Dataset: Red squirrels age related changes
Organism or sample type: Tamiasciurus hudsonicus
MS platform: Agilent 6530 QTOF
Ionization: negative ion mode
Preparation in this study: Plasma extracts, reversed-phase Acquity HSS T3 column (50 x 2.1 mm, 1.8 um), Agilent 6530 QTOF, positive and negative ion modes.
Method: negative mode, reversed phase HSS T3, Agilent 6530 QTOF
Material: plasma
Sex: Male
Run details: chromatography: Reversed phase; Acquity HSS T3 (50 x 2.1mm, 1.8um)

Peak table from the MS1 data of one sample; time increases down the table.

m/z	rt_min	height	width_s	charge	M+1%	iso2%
487.158	1.84	1.8e3	6	1	28	41
283.091	1.86	1.5e3	3	-	-	-
403.048	1.86	2.6e3	6	-	-	-
282.084	1.87	9.3e3	6	-	-	-
550.165	1.87	5.1e3	4	1	26	-
593.112	1.87	4.2e3	5	1	28	41
615.095	1.87	3.4e3	5	1	23	40
825.218	1.87	3.4e3	3	1	44	10
357.102	1.87	3.3e3	8	-	-	-
428.125	1.87	3.0e3	6	1	23	-
135.030	1.87	2.5e3	8	-	-	-
586.142	1.87	2.5e3	5	1	42	39
625.122	1.87	2.3e3	4	-	-	-
318.061	1.87	2.2e3	8	-	-	-
427.915	1.87	2.1e3	5	-	-	-
144.066	1.87	2.0e3	7	-	-	-
655.103	1.87	2.0e3	5	1	34	-
397.031	1.87	1.6e3	7	-	-	-
387.023	1.88	8.1e3	10	1	17	-
379.086	1.88	2.3e3	8	-	-	-
450.106	1.88	2.1e3	6	-	-	-
182.045	1.88	2.0e3	9	-	-	-
847.198	1.88	2.0e3	4	-	-	-
571.131	1.88	1.9e3	5	-	-	-
429.911	1.88	1.8e3	6	1	20	-
403.045	1.89	2.3e3	6	-	-	-
189.028	1.89	1.7e3	8	-	-	-
197.056	1.90	9.1e3	7	1	12	-
129.019	1.90	6.5e3	9	-	-	-
85.030	1.90	2.0e3	7	-	-	-
410.131	1.91	2.3e3	4	-	-	-
228.035	1.92	2.7e3	3	-	-	-
218.002	1.92	1.5e3	4	-	-	-
320.887	1.92	1.5e3	8	-	-	-
197.807	1.93	4.8e3	20	-	-	-
195.810	1.93	3.6e3	20	-	-	-
210.039	1.93	2.6e3	5	-	-	-
157.015	1.93	2.4e3	7	-	-	-
304.892	1.93	1.8e3	5	-	-	-
302.895	1.93	1.7e3	6	-	-	-
200.010	1.94	1.5e3	6	-	-	-
149.028	1.96	1.7e3	6	-	-	-
213.889	1.96	1.9e3	23	-	-	-
205.839	1.98	1.9e3	35	-	-	-
215.035	1.99	2.3e3	21	-	-	-
255.822	2.00	6.2e3	46	-	-	-
259.816	2.00	2.2e3	45	-	-	-
174.956	2.01	3.3e3	20	-	-	-
207.050	2.01	1.4e3	9	-	-	-
207.836	2.01	1.7e3	34	-	-	-
160.059	2.02	2.2e3	3	-	-	-
140.035	2.03	3.3e3	6	-	-	-
257.819	2.04	5.8e3	43	-	-	-
387.001	2.04	3.6e3	8	1	16	-
164.945	2.04	3.4e3	34	-	-	-
191.019	2.06	1.5e3	9	-	-	-
265.085	2.07	1.7e3	6	-	-	-
157.013	2.09	2.5e3	21	-	-	-
232.976	2.11	1.9e3	8	-	-	-
225.061	2.11	1.9e3	15	-	-	-
203.055	2.11	7.8e3	5	-	-	-
131.035	2.11	7.5e3	4	1	9	-
367.123	2.12	1.7e3	3	-	-	-
215.033	2.13	1.9e3	5	-	-	-
145.050	2.14	6.1e3	5	1	13	-
157.016	2.14	2.0e3	6	-	-	-
275.065	2.16	2.0e3	5	-	-	-
177.022	2.17	1.8e3	5	-	-	-
274.003	2.18	2.0e3	9	-	-	-
171.066	2.19	1.6e3	8	-	-	-
129.019	2.20	2.6e3	8	-	-	-
85.030	2.20	2.0e3	5	-	-	-
277.084	2.20	1.5e3	8	-	-	-
297.118	2.21	2.2e3	9	-	-	-
275.064	2.23	3.3e3	10	1	19	-
190.050	2.24	5.5e3	8	-	-	-
191.089	2.24	1.6e3	8	-	-	-
117.055	2.28	6.9e3	11	-	-	-
167.047	2.28	4.4e3	11	-	-	-
171.064	2.28	1.6e3	13	-	-	-
174.955	2.30	2.9e3	5	-	-	-
185.043	2.31	1.5e3	11	-	-	-
190.927	2.31	1.5e3	38	-	-	-
365.134	2.33	1.7e3	11	-	-	-
183.027	2.34	5.4e3	14	-	-	-
172.998	2.35	2.9e3	14	-	-	-
283.068	2.36	2.8e3	5	-	-	-
222.044	2.37	1.5e3	10	-	-	-
157.012	2.41	1.6e3	9	-	-	-
191.018	2.41	1.4e3	6	-	-	-
113.019	2.41	3.5e3	8	-	-	-
159.065	2.41	1.6e3	12	-	-	-
277.085	2.42	2.2e3	4	-	-	-
140.986	2.42	2.2e3	41	-	-	-
174.957	2.45	3.7e3	13	-	-	-
132.868	2.46	1.5e3	12	-	-	-
232.977	2.47	2.6e3	10	-	-	-
293.053	2.48	3.7e3	3	-	-	-
275.053	2.48	3.0e3	3	-	-	-
215.035	2.48	2.9e3	4	-	-	-
289.943	2.48	2.6e3	3	-	-	-
129.019	2.48	2.4e3	6	-	-	-
295.050	2.48	1.6e3	5	-	-	-
120.997	2.48	1.6e3	6	-	-	-
259.091	2.48	1.5e3	4	-	-	-
207.047	2.48	1.4e3	23	-	-	-
175.060	2.49	3.0e3	4	-	-	-
188.092	2.49	2.2e3	4	-	-	-
235.072	2.50	2.3e3	11	-	-	-
284.016	2.50	2.1e3	9	-	-	-
310.001	2.50	1.6e3	10	-	-	-
222.030	2.51	6.8e3	7	1	12	28
365.019	2.51	5.3e3	51	1	17	8
260.059	2.51	3.0e3	9	-	-	-
300.046	2.51	1.8e3	6	-	-	-
200.048	2.51	1.6e3	8	-	-	-
351.132	2.51	8.2e3	7	-	-	-
233.060	2.51	2.2e3	10	-	-	-
147.048	2.52	2.8e3	6	-	-	-
166.077	2.52	2.0e3	8	-	-	-
413.103	2.52	1.7e3	8	-	-	-
246.945	2.54	5.3e3	11	-	-	-
352.135	2.54	1.8e3	8	-	-	-
245.114	2.55	1.6e3	7	-	-	-
398.031	2.56	1.4e3	7	-	-	-
268.941	2.56	3.0e3	6	-	-	-
422.946	2.56	1.8e3	8	-	-	-
612.935	2.56	1.5e3	4	-	-	-
376.047	2.57	8.7e3	6	1	20	-
416.932	2.57	2.6e3	6	-	-	-
524.090	2.57	1.9e3	7	-	-	-
612.940	2.57	1.6e3	8	-	-	-
248.945	2.58	2.0e3	10	-	-	-
454.049	2.58	1.8e3	7	1	28	-
59.014	2.59	1.9e3	9	-	-	-
308.936	2.59	1.7e3	10	-	-	-
237.066	2.60	1.8e3	9	-	-	-
536.127	2.61	2.0e3	3	-	-	-
356.043	2.62	2.1e3	6	-	-	-
367.125	2.62	2.0e3	4	-	-	-
212.055	2.63	1.9e3	5	-	-	-
195.811	2.64	8.2e3	8	-	-	-
199.804	2.64	5.0e3	7	-	-	-
129.019	2.64	2.3e3	4	-	-	-
212.053	2.64	2.1e3	5	-	-	-
145.067	2.65	2.7e3	6	-	-	-
120.997	2.65	2.3e3	5	-	-	-
256.973	2.66	5.8e3	15	1	11	-
216.981	2.67	5.1e3	13	1	13	-
278.956	2.67	1.8e3	4	-	-	-
291.876	2.68	1.5e3	5	-	-	-
257.819	2.71	5.2e3	18	-	-	-
215.018	2.71	3.0e3	5	-	-	-
278.954	2.71	1.7e3	15	-	-	-
267.108	2.75	2.1e3	6	-	-	-
430.155	2.78	1.7e3	11	-	-	-
313.057	2.79	2.3e3	6	1	30	-
176.039	2.79	1.9e3	4	-	-	-
164.940	2.81	1.8e3	40	-	-	-
145.051	2.81	3.2e3	20	-	-	-
246.990	2.81	2.1e3	8	-	-	-
171.066	2.82	4.1e3	5	-	-	-
241.082	2.82	2.5e3	10	-	-	-
287.088	2.83	4.6e3	10	-	-	-
174.956	2.83	4.1e3	26	-	-	-
241.080	2.83	2.5e3	4	-	-	-
277.059	2.84	3.5e3	5	-	-	-
215.015	2.85	6.2e3	5	1	10	-
131.034	2.88	5.7e3	4	-	-	-
280.986	2.88	1.7e3	5	-	-	-
223.028	2.89	3.0e3	5	-	-	-
87.046	2.89	2.3e3	5	-	-	-
259.005	2.89	2.0e3	4	-	-	-
309.109	2.89	1.6e3	4	-	-	-
291.015	2.90	2.9e3	4	-	-	-
229.118	2.90	1.5e3	8	-	-	-
73.030	2.91	2.9e3	9	-	-	-
301.057	2.91	1.6e3	5	-	-	-
265.095	2.91	1.6e3	7	-	-	-
178.977	2.94	1.9e3	25	-	-	-
233.013	2.96	3.1e3	14	-	-	-
118.059	2.98	2.0e3	14	-	-	-
161.080	3.01	5.2e3	9	1	10	-
279.106	3.01	2.4e3	7	-	-	-
279.108	3.01	2.7e3	5	-	-	-
156.066	3.03	5.0e3	5	-	-	-
158.082	3.03	1.9e3	9	-	-	-
208.061	3.05	2.6e3	5	-	-	-
246.995	3.06	4.3e3	10	-	-	-
175.012	3.06	2.2e3	11	-	-	-
483.077	3.06	2.1e3	10	1	25	-
59.015	3.06	1.9e3	7	-	-	-
185.043	3.08	4.5e3	14	-	-	-
130.087	3.08	2.0e3	9	-	-	-
144.103	3.08	1.7e3	7	-	-	-
241.920	3.09	2.1e3	14	-	-	-
243.097	3.09	2.0e3	7	-	-	-
87.045	3.11	2.4e3	6	-	-	-
194.046	3.11	2.3e3	5	-	-	-
199.804	3.11	1.5e3	5	-	-	-
